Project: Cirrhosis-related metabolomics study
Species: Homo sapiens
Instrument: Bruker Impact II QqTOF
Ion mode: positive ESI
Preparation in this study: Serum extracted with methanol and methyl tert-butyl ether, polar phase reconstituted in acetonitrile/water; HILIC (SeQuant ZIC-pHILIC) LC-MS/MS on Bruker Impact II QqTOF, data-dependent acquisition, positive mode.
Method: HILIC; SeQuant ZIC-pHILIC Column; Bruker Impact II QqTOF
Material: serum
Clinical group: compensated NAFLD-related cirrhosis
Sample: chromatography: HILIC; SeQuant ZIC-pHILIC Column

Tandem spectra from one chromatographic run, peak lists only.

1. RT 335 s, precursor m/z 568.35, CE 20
104.11  537
105.11  34
184.08  700
185.08  37
550.34  38
551.34  30
568.35  999

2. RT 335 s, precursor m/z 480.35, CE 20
86.10  113
104.11  999
105.12  40
125.00  44
166.07  21
181.03  33
184.08  443
185.08  26
240.11  61
464.32  22
478.33  29
480.35  903

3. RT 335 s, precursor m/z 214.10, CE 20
121.09  224
136.08  722
151.10  999

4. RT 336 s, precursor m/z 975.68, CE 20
89.06  42
104.11  36
480.36  72
482.33  54
482.37  80
483.37  27
496.35  281
497.35  80
524.38  32
973.68  32
975.68  999

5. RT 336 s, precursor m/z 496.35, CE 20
86.10  28
104.11  621
105.11  33
125.00  12
184.08  999
185.08  66
258.12  22
313.28  21
478.34  64
479.34  15
494.33  14
496.35  678

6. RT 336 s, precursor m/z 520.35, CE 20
86.10  25
104.11  626
105.11  22
184.08  999
185.08  35
258.12  19
502.34  13
504.35  25
506.37  21
520.35  255

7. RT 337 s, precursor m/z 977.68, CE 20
89.06  21
104.11  24
480.35  52
482.33  64
482.37  80
483.37  18
496.35  347
497.35  115
522.36  25
524.38  26
599.45  17
974.67  18
975.69  535
977.68  999

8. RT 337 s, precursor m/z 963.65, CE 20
89.06  13
104.11  11
184.08  11
468.32  74
469.32  15
496.35  237
497.35  72
498.36  13
524.38  34
525.39  17
961.66  33
963.65  999

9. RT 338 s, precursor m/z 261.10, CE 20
84.05  999
150.06  372
167.09  512

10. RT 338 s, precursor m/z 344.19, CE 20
120.07  999
240.24  853

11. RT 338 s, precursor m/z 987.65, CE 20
104.11  44
184.08  37
468.32  12
494.33  33
495.34  10
496.35  999
497.35  170
498.36  18
510.36  31
520.35  12
522.36  28
524.38  33
525.39  15
599.45  129
600.46  22
987.65  52

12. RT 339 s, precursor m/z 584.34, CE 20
104.11  565
184.08  512
357.29  171
524.38  131
566.33  999
567.34  244
568.35  486
569.35  161
584.34  512

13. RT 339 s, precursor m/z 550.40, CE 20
104.11  846
184.08  888
496.35  422
530.37  89
547.36  158
548.38  999
550.40  806
550.63  98

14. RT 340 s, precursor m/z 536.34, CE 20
104.11  590
105.11  29
184.08  536
185.08  29
500.32  50
518.33  999
519.34  344
520.34  57
534.32  56
534.40  32
536.34  389

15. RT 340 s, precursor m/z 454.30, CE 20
81.07  62
95.09  100
98.99  144
109.11  85
155.02  407
173.03  87
263.24  147
265.26  62
282.29  67
313.28  999
314.28  223
337.28  419
338.28  138
339.30  243
341.31  89
417.25  189
418.25  82
419.26  223
420.27  79
421.28  77
436.29  159
454.30  534

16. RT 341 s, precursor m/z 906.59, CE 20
468.31  17
494.33  15
496.35  999
497.35  266
498.35  50

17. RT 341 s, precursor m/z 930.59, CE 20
104.11  11
468.32  13
494.33  20
496.35  999
497.35  291
498.35  40
520.35  38
521.35  14
522.37  59
523.37  22
524.38  86
525.39  22

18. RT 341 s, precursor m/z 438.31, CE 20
155.02  158
184.08  81
266.29  311
267.29  65
284.30  109
339.29  109
340.30  56
364.27  65
419.26  82
420.30  60
438.31  999

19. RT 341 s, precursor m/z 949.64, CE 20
468.32  21
494.33  25
496.35  999
497.35  232
498.35  37
520.35  11
949.63  73

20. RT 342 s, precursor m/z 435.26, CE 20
81.07  218
95.09  229
98.99  264
109.11  221
155.02  999
263.24  281
266.29  980
284.30  381
337.28  740
339.30  547
417.25  485
419.26  295
420.29  214

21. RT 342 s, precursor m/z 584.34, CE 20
104.11  603
184.08  679
357.28  325
375.17  112
524.38  153
566.33  999
567.34  435
568.35  567
569.35  223
584.34  601

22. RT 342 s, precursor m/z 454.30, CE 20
83.09  53
95.09  78
98.99  98
109.11  58
155.02  579
173.03  116
263.24  197
313.28  895
314.28  181
337.28  408
338.28  121
339.30  267
340.30  55
341.31  70
393.25  58
417.25  207
418.25  102
419.26  337
420.27  65
421.28  125
436.29  251
454.30  999

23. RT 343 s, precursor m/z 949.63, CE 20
468.32  18
494.33  29
496.35  999
497.35  229
498.35  39
520.35  14
949.63  80

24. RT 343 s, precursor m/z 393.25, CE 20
95.09  170
98.99  180
155.02  999

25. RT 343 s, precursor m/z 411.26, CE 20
98.99  228
155.02  879
313.28  999
314.28  327
393.25  469

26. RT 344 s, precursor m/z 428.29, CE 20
69.07  25
71.09  104
81.07  45
83.09  40
85.11  76
95.09  90
97.11  40
98.99  114
99.12  27
109.11  56
123.12  41
155.02  518
173.03  87
239.24  80
311.27  62
313.28  999
314.28  191
315.29  33
391.23  54
393.25  860
394.25  191
395.25  47

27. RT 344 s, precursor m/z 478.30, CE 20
86.10  114
95.09  38
98.99  70
104.11  999
121.11  36
125.00  59
155.02  61
173.03  64
181.03  37
184.08  407
240.11  39
269.23  38
287.24  82
337.28  94
339.30  203
341.31  186
361.28  49
363.30  63
459.26  42
464.32  59
478.30  103
478.34  69

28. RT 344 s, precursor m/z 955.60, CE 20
494.33  18
496.35  999
497.35  225
498.36  58
499.36  14
520.35  135
521.35  32
522.36  214
523.37  55
524.38  271
525.38  70
544.35  18
546.36  20

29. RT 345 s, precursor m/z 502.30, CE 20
104.11  592
105.12  170
173.03  180
184.08  391
185.08  298
186.08  304
361.28  175
499.36  999
500.36  821
502.30  413

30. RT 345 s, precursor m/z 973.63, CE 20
104.11  15
482.37  21
494.33  27
496.35  999
497.35  191
498.35  25
520.35  51
521.35  24
522.36  95
523.37  31
524.38  142
525.39  20
973.65  26

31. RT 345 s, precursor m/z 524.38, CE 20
86.10  25
104.11  610
105.11  35
184.08  999
185.08  52
186.08  10
258.12  16
504.35  16
506.37  39
522.36  305
524.38  715

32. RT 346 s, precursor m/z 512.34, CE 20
86.10  34
104.11  811
105.12  66
125.00  20
184.08  790
185.08  54
492.35  41
494.33  21
509.39  32
510.37  999
510.40  169
512.34  418

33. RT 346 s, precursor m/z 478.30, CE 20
86.10  98
98.99  71
104.11  999
125.01  57
155.02  64
173.03  67
184.08  378
189.17  39
240.11  38
269.23  40
287.24  69
289.26  47
337.28  55
339.30  155
341.31  192
361.28  105
363.30  74
443.27  46
462.31  40
464.32  52
478.30  91
478.34  53

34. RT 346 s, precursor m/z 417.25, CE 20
155.02  999

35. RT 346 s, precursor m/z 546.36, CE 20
86.10  32
104.11  903
105.11  42
184.08  941
185.08  40
258.12  23
526.34  46
527.34  23
528.35  37
544.35  999
546.36  969

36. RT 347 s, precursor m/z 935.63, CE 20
482.33  13
496.35  999
497.35  330
498.35  100
499.36  28
522.37  99
523.37  40
524.38  365
525.38  100
526.39  23
933.64  13
935.62  21

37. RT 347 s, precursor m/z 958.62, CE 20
468.31  28
496.35  999
497.35  374
498.35  79
520.35  101
521.35  56
522.36  400
523.37  125
524.38  667
525.38  207
526.39  28
546.36  30

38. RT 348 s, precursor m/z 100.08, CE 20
100.08  999

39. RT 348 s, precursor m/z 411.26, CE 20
98.99  327
155.02  999
239.24  216
313.28  827
393.25  594

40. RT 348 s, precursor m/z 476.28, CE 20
98.99  658
104.11  833
133.11  187
155.02  264
173.03  829
184.08  225
203.19  321
269.23  499
287.24  999
288.25  208
289.26  397
337.28  545
339.29  352
361.28  899
362.29  186
363.30  699
364.30  198
441.25  426
443.27  226
459.26  546

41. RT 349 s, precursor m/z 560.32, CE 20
104.11  849
184.08  893
301.22  100
313.22  123
331.24  159
540.32  114
542.34  999
543.34  325
544.35  942
545.35  269
558.32  100
560.34  574

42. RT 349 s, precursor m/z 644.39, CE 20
184.08  276
399.33  511
415.33  479
417.34  361
432.32  999
433.32  358
450.33  676
626.36  470
627.36  268
629.40  297
644.39  385

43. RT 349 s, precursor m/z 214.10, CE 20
136.08  653
151.10  999

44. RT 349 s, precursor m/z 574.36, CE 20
104.11  649
184.08  699
313.28  655
555.30  346
572.38  999
574.37  887

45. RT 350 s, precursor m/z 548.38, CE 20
86.10  35
104.11  548
105.11  28
184.08  580
185.08  41
528.35  38
545.35  63
546.36  999
548.38  251

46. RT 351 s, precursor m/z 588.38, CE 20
104.11  300
184.08  370
357.29  999
358.29  207
568.35  490
569.34  253
570.37  177
586.36  645
588.38  955

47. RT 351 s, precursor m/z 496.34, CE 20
86.10  24
104.11  550
105.11  27
125.00  10
184.08  999
185.08  48
258.12  17
313.28  15
478.34  43
479.34  10
494.33  11
496.35  696

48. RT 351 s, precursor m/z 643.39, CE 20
381.32  247
397.32  178
399.33  326
415.33  597
416.33  207
417.35  271
432.32  999
433.33  310
450.33  831
451.34  404
626.36  473
627.38  213
629.40  190
643.38  258

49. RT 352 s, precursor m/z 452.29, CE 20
69.07  85
81.07  127
95.09  182
98.99  261
109.11  125
155.02  771
173.03  246
245.23  115
263.24  362
265.26  109
313.28  588
314.28  95
337.28  999
338.28  320
339.30  567
340.30  115
417.25  637
418.25  172
419.26  493
420.27  81
421.28  84
436.29  125

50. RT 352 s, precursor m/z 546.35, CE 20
86.10  23
104.11  753
105.11  37
184.08  834
185.08  51
258.12  30
526.34  33
528.35  39
544.35  999
546.36  830

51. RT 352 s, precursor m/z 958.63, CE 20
104.11  34
496.35  999
497.35  437
498.35  97
520.35  113
521.35  52
522.36  386
523.37  136
524.38  880
525.39  212
526.39  42

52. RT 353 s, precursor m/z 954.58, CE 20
494.33  21
496.35  999
497.35  308
498.35  70
520.35  108
521.35  38
522.37  172
523.37  65
524.38  201
525.38  37
544.35  26
546.36  17

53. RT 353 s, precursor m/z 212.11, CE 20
125.08  255
136.08  635
151.11  999
195.08  218

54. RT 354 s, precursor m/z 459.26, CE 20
155.02  999
422.28  884

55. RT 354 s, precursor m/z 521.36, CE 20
86.10  24
104.11  654
105.11  25
184.08  999
185.08  34
258.12  17
504.35  19
506.37  29
521.35  58

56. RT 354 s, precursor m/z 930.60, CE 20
494.33  24
495.33  10
496.35  999
497.35  257
498.36  55
520.35  37
521.35  17
522.36  76
523.37  17
524.38  97
525.38  19

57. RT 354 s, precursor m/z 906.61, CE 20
468.32  11
494.34  17
496.35  999
497.35  286
498.35  52

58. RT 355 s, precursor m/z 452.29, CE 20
81.07  119
95.09  162
97.11  85
98.99  244
109.11  98
121.11  89
155.02  768
173.03  201
245.23  108
263.24  380
265.26  131
313.28  428
314.28  89
337.28  999
338.28  267
339.30  494
340.30  87
417.25  611
418.25  145
419.26  482
420.27  97
436.29  92

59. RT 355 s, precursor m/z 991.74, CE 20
104.11  8
184.08  11
496.35  117
497.35  32
498.35  5
599.45  12
989.67  50
991.60  5
991.68  999

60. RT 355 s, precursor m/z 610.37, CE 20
184.08  164
416.32  999
417.33  264
434.33  333
496.35  745
497.35  243
610.37  162

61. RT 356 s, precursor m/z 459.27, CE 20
98.99  877
342.32  877
422.28  999

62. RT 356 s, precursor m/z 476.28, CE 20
81.07  210
86.10  210
95.09  225
98.99  577
104.11  561
133.10  208
155.02  730
173.03  427
189.17  216
203.18  360
269.23  496
287.24  999
288.25  235
289.26  340
337.28  296
361.28  746
362.29  292
363.30  590
364.30  204
441.25  517
443.26  222
459.26  285

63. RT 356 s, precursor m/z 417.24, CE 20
155.02  999
